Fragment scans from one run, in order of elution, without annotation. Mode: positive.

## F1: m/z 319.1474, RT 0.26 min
319.1477 100
229.1164 24
228.1085 8
137.0701 5
200.1149 5
139.0859 4
230.1176 4
179.0802 2
177.0645 2
138.0755 2
283.1272 2
195.0736 2
149.0696 2
182.1066 2
211.1065 1
185.0902 1
214.0939 1
136.0641 1
151.0870 1
213.0896 1

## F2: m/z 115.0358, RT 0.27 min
115.0362 100
98.0594 4
86.0722 3

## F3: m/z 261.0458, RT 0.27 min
261.0440 100
154.0673 12
171.1495 9
259.1303 9
169.0938 8
213.9990 8
185.0517 8
229.1160 8
169.0703 7
137.0656 6
168.0915 6
129.1014 5
244.0752 5
132.0740 5
179.0782 5
170.1047 5
167.9824 4
147.1127 4
259.0684 4
243.0729 4
177.1013 4
203.0534 4
203.1435 4
204.0941 4
129.0874 4
148.0581 4
109.0744 3
200.0889 3
116.0679 3
183.0807 3
227.0557 3
235.0591 3
189.1125 3
140.0642 3
158.0704 3
175.1218 3

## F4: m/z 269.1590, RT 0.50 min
269.1567 100
137.0449 54
110.0710 53
251.1428 8
152.0558 8
136.0574 8
132.0996 8
138.0563 5
224.1544 5
89.0433 5
252.0844 4
137.0242 4
86.0952 4
252.1474 3
153.0417 3
120.0698 3
189.1393 3
120.0830 3
180.1044 3
231.0761 3
127.0567 3
112.0227 3
132.0768 3
85.0316 3
144.0704 3
252.0653 3
111.0722 3
181.0969 3
223.1607 3
83.0595 2
115.0561 2
185.1049 2
153.0764 2
156.0485 2
169.9774 2
222.1098 2

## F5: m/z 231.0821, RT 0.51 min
231.0833 100
86.0965 52
132.1004 41
215.1034 23
127.0846 16
87.0562 15
152.0692 12
187.1195 11
116.0721 9
216.1045 9
224.1233 9
87.1000 9
223.0459 8
214.1627 8
215.1458 8
136.9507 7
199.1059 7
98.9763 7
155.0024 7
213.0762 7
192.1058 7
129.0874 6
188.0991 6
126.0147 6
179.0872 6
186.1168 6
189.0578 6
172.0410 6
198.0765 6
156.0762 6
173.0857 5
185.1708 5
218.0463 5

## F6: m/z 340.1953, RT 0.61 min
132.1011 100
86.0971 20
338.1801 15
133.1019 10
166.0829 6
321.1499 6
283.0340 5
331.2204 5
280.1169 4

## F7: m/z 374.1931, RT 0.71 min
195.1146 100
374.1891 80
165.1023 50
193.0925 28
290.1502 26
260.1917 22
166.0821 22
214.1068 19
267.0274 19
86.0960 18
133.0609 17
175.0449 17
224.2554 17
184.0494 16
127.0009 15
175.1166 15
274.0979 15
135.0306 14
148.1092 14
300.0523 14
227.0988 14
291.1593 13
192.0111 12
296.0558 12
337.2783 12
357.1712 12
120.0780 12
199.0543 12
242.1816 12
338.0573 11
356.1674 11
110.0567 11
160.0697 11
173.1295 11
184.1165 11
358.0947 11

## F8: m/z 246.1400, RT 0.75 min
246.1394 100
228.1176 35
166.0770 34
129.1018 34
200.1257 31
183.1126 27
230.1387 26
229.1294 24
229.1172 23
141.1035 20
212.0874 18
112.9710 18
187.1042 18
86.0962 17
157.0882 17
201.1329 17
158.0997 17
84.0443 17
102.0554 17
124.0423 16
144.1007 16
189.1196 15
157.1079 15
129.0678 14
228.0652 14
177.1138 12
200.1615 12
130.0901 12
165.0329 12
219.1383 12
171.0755 11
85.0874 11
171.1074 11
190.0688 11
131.1315 10
184.1284 10

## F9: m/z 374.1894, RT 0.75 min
374.1898 100
195.1094 53
193.0962 37
356.1729 37
290.1414 21
194.0993 20
212.0986 17
125.0683 16
147.0756 15
187.1072 14
229.1215 13
131.0496 12
338.1662 11
337.0779 11
340.1749 10
166.0776 10
231.0552 10
322.1387 9
245.2248 9
358.1356 9
118.0732 9
307.1723 8
103.0413 8
165.0992 8
176.0891 8
131.1145 8
247.1242 8
285.0447 8
167.1092 7
221.0966 7
148.0546 7
262.1011 7
278.1541 7
356.0463 7
359.1396 7
189.1224 7

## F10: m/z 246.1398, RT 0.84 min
246.1365 100
229.1149 63
228.1217 54
166.0860 42
187.1074 42
129.1021 28
118.0881 26
200.1241 23
124.0334 20
75.0030 19
104.0522 18
175.0768 18
211.0734 17
194.1155 17
212.0870 17
100.0746 16
143.1230 16
175.1069 16
116.0724 15
137.0760 14
141.1014 14
195.0937 14
237.0233 14
102.0440 13
158.0932 13
165.9943 13
164.0747 13
98.0977 13
150.0573 13
132.0990 12
232.0804 12
167.0993 12
142.1016 11
101.0576 11
122.0266 11
130.0471 11

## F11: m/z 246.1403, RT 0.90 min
246.1407 100
212.0916 83
166.0838 66
200.1213 41
228.1233 41
229.1113 35
132.1000 31
118.0834 22
86.1002 22
141.0980 20
230.1231 20
187.1122 17
143.1159 16
150.0960 16
121.0839 15
182.1137 14
88.0369 13
195.0146 13
87.0366 12
204.1075 12
229.0732 12
114.0539 12
235.0669 12
152.0675 11
190.0696 11
103.0301 11
159.0005 11
232.1388 11
114.1120 11
140.1035 11
99.9787 10
154.0471 10
158.0824 10
193.0447 10
195.1345 10
201.1152 10

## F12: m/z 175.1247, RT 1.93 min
175.1262 100
75.0275 18
162.0696 4
114.0916 4
128.0755 3
173.0838 3
86.0991 3
165.0079 3
125.0023 3
130.1096 3
159.1249 2
92.9005 2
164.9842 2
130.0610 2
129.8701 1

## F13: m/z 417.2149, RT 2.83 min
155.0801 100
302.1465 91
120.0806 66
86.0976 64
231.1687 52
415.2212 50
185.1273 47
263.1396 47
415.2529 44
247.1288 36
295.1188 36
159.0925 36
215.1358 34
129.1009 32
132.0981 30
157.1349 28
160.1320 27
213.1225 26
187.1469 25
127.0836 25
213.1623 25
399.2135 25
411.7043 24
400.1431 24
415.2933 24
185.1625 23
216.1405 22
347.1822 22
110.0710 21
284.1938 20
337.2394 20
401.2141 20
406.7178 20
136.0765 19
162.0916 19
400.2233 19

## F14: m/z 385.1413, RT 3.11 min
303.1683 100
180.1011 82
304.1702 19
124.0756 8
181.1051 8
116.0709 4

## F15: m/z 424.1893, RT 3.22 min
180.1013 100
303.1679 74
181.1050 24
304.1780 18
196.1339 18
168.1373 11
124.0743 10
86.0948 9
310.1740 9
294.1274 6
291.1735 6
422.2461 6
338.2173 6
350.2054 5
377.1367 5
328.6855 5
422.1806 5
120.0849 5
175.0808 5
381.2254 5
408.2057 5
179.1454 5
341.1029 5
202.0490 5
155.0773 4
116.0678 4
181.1371 4
186.0871 4
218.1524 4
147.1116 4
337.8277 4

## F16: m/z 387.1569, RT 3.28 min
180.1008 100
305.1847 29
181.1027 11
303.1681 7
306.1898 6

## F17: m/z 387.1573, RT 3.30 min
180.1006 100
305.1837 33
303.1673 11
181.1035 8
273.1200 6
120.0792 5
306.1846 5
160.1329 4

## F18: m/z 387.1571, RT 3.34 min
180.1006 100
305.1830 21
385.2177 12
160.1293 9
306.1910 8
181.1057 7
385.1647 6
134.0993 6
116.0707 6
213.1599 6
229.1147 5
324.1336 5
373.1301 5
86.0957 5
220.1307 5
120.0819 5
121.0853 4

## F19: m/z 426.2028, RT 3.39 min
180.1012 100
305.1870 33
424.1845 23
181.1032 17
86.0972 12
426.1966 8
147.0784 6
218.0977 6
159.0918 5
389.2659 5
120.0791 5
237.1180 5
424.1342 5
116.0675 4

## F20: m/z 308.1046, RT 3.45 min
130.0643 100
131.0668 14
306.1852 14
121.0990 6
271.2011 5
172.0766 5
181.1055 5
86.0964 5
196.1402 4

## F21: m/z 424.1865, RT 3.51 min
424.1848 100
311.1035 30
120.0794 10
180.0990 9
110.0711 8
422.2863 8
327.1337 7
422.2542 7
312.1036 7
191.1471 6
422.2228 6
214.0491 6
126.0909 6
144.0844 6
86.0974 6
116.0691 6
201.1243 5
369.2508 5
213.1231 4
393.1626 4
173.1259 4
149.0941 4
251.1704 4
313.1476 4
387.2508 4
233.0887 4
267.1328 4
273.1258 4
313.1045 4
226.0953 4
303.1658 4
382.1433 4
283.1195 4
326.1551 4
371.1018 4
208.0618 4

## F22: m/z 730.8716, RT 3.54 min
730.8726 100
424.1861 57
385.2145 51
120.0805 46
203.1372 24
418.2308 24
319.1614 24
727.8810 23
665.3322 23
728.3596 22
665.8200 21
698.3524 19
721.8736 18
166.0856 17
729.3308 16
318.1715 16
402.2026 16
727.4158 15
311.1935 14
155.0809 14
219.1645 14
296.2108 14
666.3471 14
420.2769 14
302.0945 13
331.1835 13
371.2057 13
289.1991 12
218.0657 12
212.1304 12
359.1691 12
709.3422 12
291.1345 12
367.2067 12
375.1578 12
401.2032 12

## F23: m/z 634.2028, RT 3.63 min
536.2339 100
537.2348 29
538.2338 12
554.2446 11
518.2164 10
534.2162 8
500.2133 7
555.2507 5
116.0721 4
519.2272 4
520.2739 4

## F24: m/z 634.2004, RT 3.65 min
536.2342 100
537.2377 30
500.2149 11
538.2371 11
518.2214 10
534.2155 9
554.2493 5

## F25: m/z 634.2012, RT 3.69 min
536.2343 100
537.2367 36
554.2441 10
538.2322 9
518.2267 7
500.2125 5

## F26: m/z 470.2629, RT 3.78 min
470.2619 100
345.1814 65
468.2454 19
344.1696 14
166.0863 12
346.1805 12
285.1579 11
271.1434 6
179.0868 6
226.1471 6
286.1649 6
229.1516 5
116.0701 5
343.1624 5
178.1210 5
433.2228 5
287.1635 5
169.0948 4
126.0928 4
160.0788 4
194.0825 4
212.1295 4
120.0710 3
181.0954 3
134.0952 3
213.1375 3
468.7541 3
110.0695 3
340.2566 3
414.1465 3
175.1109 3
191.0940 3
247.1654 3
398.1821 3
152.0681 3
162.1106 3

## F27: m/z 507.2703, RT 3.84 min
507.2712 100
382.2561 24
126.0214 9
221.1502 9
504.3462 5
185.1332 4
291.1726 4
505.2477 4
383.2626 4
381.2776 4
135.0819 3
203.1414 3
136.0748 3
229.1475 3
137.0915 3
116.0700 3
505.3457 3
110.0701 2
162.1123 2
209.1370 2
218.1379 2
85.0312 2
173.0938 2
229.1239 2
265.1948 2
247.1665 2
311.1488 2
359.1967 2
504.2743 2
157.0957 2
180.0964 2
323.1825 2
504.2491 2
183.1470 2
201.1276 2
248.1271 2

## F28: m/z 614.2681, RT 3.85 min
462.2673 100
520.2689 65
498.2867 65
463.2688 38
480.2731 31
337.2517 30
148.0022 28
516.3000 21
502.2627 21
533.3265 15
534.3289 15
481.2755 15
484.2354 14
596.2612 13
319.2404 13
536.2382 12
185.1360 11
538.2795 11
537.2339 11
395.2704 10
464.2650 10
593.3248 10
499.2808 10
521.2689 9
611.3508 9
248.1224 8
612.3521 8
253.1947 8
468.2486 8
227.1386 7
243.1678 7
309.2551 7
208.0694 7
500.2843 7
437.3277 7
110.0732 6

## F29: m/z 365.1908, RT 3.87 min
346.1825 100
285.1805 44
347.1844 40
301.1784 38
331.1833 31
246.1470 28
302.2069 27
273.1621 27
303.1906 25
349.1994 23
289.1436 22
350.2268 22
329.1744 22
241.1573 20
283.1963 19
365.1943 19
336.1943 18
223.1634 18
280.2611 18
126.0195 17
347.1533 17
86.0979 17
143.0871 17
355.0728 17
153.1301 16
363.1924 16
159.1022 16
330.2016 16
165.1354 15
190.0877 15
270.1015 15
271.1736 15
277.0807 14
302.3288 14
141.0685 14
147.0631 14

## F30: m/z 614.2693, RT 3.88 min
462.2673 100
520.2693 62
498.2836 37
337.2484 32
480.2751 26
148.0020 22
463.2708 21
395.2541 19
536.2407 18
533.3244 17
502.2641 17
484.2505 17
499.2863 14
319.2428 14
516.3015 13
481.2799 13
209.1307 12
464.2610 12
538.2799 11
596.2617 10
159.1137 9
338.2514 9
396.2596 9
468.2568 9
521.2691 8
614.2783 8
485.2597 8
517.2662 8
303.1850 7
478.2710 7
126.0228 7
208.0572 7
503.2643 7
185.1263 7
596.3466 7
377.2416 6

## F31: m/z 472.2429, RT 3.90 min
180.0997 100
472.2426 50
303.1681 30
347.1573 26
168.0635 14
227.1792 11
181.1050 8
470.2497 8
229.1546 7
348.1630 7
86.0961 5
124.0751 5
304.1719 5
245.1813 4

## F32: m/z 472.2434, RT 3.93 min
180.1007 100
472.2421 54
303.1681 32
245.1845 23
347.1580 21
86.0977 18
227.1723 15
199.1783 14
181.1040 13
451.1694 13
120.0816 12
340.2570 11
229.1526 10
162.0912 9
180.0672 8
168.0646 8
138.0902 8
346.1535 8
211.1466 7
181.1321 6
169.1231 6
470.1676 6
278.1327 6
151.0857 5
121.0842 5
124.0743 5
282.1993 5
132.0788 5
348.1595 5
331.0954 5
366.6842 5
171.1832 4
125.0598 4
273.1955 4
456.2599 4
462.9293 4

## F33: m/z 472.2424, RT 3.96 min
180.1008 100
472.2430 39
347.1602 27
303.1679 22
86.0981 10
181.1045 9
168.0635 7
229.1540 6
245.1811 6
199.1791 4

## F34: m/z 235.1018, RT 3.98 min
172.0812 100
181.0863 50
194.0735 30
153.0567 23
180.0740 23
185.0762 21
203.0827 20
116.0040 17
189.0814 15
183.1143 15
212.0900 14
120.0786 13
224.0977 12
139.0758 11
195.1129 11
154.0646 11
81.0356 9
97.9932 9
163.0745 9
170.0613 9
161.0569 9
193.0399 9
134.0423 8
158.0643 8
181.0652 8
205.0955 8
221.0939 8
215.0900 8
110.0681 8
200.1486 8
198.9214 7
81.0715 7
187.1149 7
213.1272 7
190.0927 7
200.0710 7

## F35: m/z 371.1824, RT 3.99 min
371.1801 100
369.2109 27
268.2111 20
86.0968 19
333.2027 18
334.2068 17
351.2067 17
148.1197 15
317.2142 15
193.0814 14
267.1762 14
146.1283 13
362.2078 12
351.1294 12
308.1948 11
205.1217 11
334.1120 11
147.1131 10
194.1162 10
211.1298 10
96.0882 10
156.0745 10
86.0606 10
288.1652 10
258.1867 9
276.0909 9
284.1898 9
297.1837 9
305.1887 9
145.0799 9
159.0757 9
248.1723 9
250.0808 9
287.1573 9
312.1987 9
369.1565 9

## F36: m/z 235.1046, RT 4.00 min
181.0882 100
172.0831 68
203.0860 46
194.0826 40
163.0752 30
212.0871 30
113.9620 26
180.0850 20
204.0728 20
187.1152 20
177.0551 20
213.1290 20
141.0256 17
193.0580 17
211.1089 16
153.0567 15
157.0897 14
172.2150 14
127.0402 14
184.0943 14
211.0867 14
183.1032 13
205.7620 13
224.0978 13
215.0866 12
165.0663 12
196.1277 12
197.0988 12
201.1253 12
231.1041 12
218.1513 11
166.0586 11
171.0701 11
216.1849 11
223.0692 11
207.0563 10

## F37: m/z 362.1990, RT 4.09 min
362.1973 100
268.1887 55
316.1911 22
194.1519 12
222.1494 11
216.1011 10
119.0830 8
288.1619 8
269.1878 8
253.1602 7
360.2688 7
291.1986 7
271.1501 6
317.1935 6
221.0787 6
270.1523 6
280.1524 5
139.1120 5
225.0879 5
196.1363 5
297.1505 5
155.0668 5
223.1470 5
223.1696 5
298.1780 5
166.9939 4
227.1129 4
240.1532 4
243.1548 4
319.1822 4
342.2051 4
360.2144 4
101.0619 4
138.0423 4
183.0585 4
248.1227 4

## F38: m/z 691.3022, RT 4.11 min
399.1231 100
180.1019 52
470.2693 36
691.3088 32
471.2628 19
301.1513 18
480.2888 16
187.1020 15
347.1954 15
181.1043 14
327.1661 14
305.1791 13
213.0887 13
335.1905 12
147.0754 12
317.2089 12
400.1263 12
275.1354 11
344.1725 11
345.1786 10
689.2863 10
461.1428 10
689.3237 10
674.2946 9
689.3592 9
190.1423 9
365.2562 9
297.1847 8
367.1655 8
213.1235 8
630.3341 8
227.1063 7
451.2492 7
302.1434 7
481.2784 7
552.2062 7

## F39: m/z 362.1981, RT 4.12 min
268.1913 100
240.1608 90
316.1916 66
360.1819 46
237.1313 43
91.0557 42
222.1458 41
225.1619 40
237.1573 39
288.1682 39
183.1159 36
343.2133 35
241.1559 34
285.1525 34
342.2017 34
120.0855 33
131.0850 33
271.1573 33
324.1472 33
267.1710 31
319.2036 31
360.2105 31
257.2154 30
346.1767 30
345.1677 29
195.1344 29
206.0815 29
230.7640 29
235.1351 29
133.1025 28
223.1223 28
263.1006 28
343.1244 28
347.1895 28
223.2059 27
325.1195 27

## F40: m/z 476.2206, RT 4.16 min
213.1224 100
117.0373 12
474.2506 12
116.0707 9
214.1233 7
474.3193 7
453.1783 6
473.2724 6
465.1923 5
419.2110 5
159.0896 5
127.0354 5
180.0985 5
189.0719 5
456.2335 4
460.9447 4
111.0782 4
173.1332 4
264.1012 4
452.1808 4

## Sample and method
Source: Mus musculus
Instrument: maXis
Preparation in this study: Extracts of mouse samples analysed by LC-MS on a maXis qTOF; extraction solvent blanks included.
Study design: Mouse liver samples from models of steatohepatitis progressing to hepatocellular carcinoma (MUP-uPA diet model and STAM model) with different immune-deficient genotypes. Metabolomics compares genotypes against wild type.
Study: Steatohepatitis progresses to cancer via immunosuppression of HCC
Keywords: HCC, NAFLD, NASH
Repository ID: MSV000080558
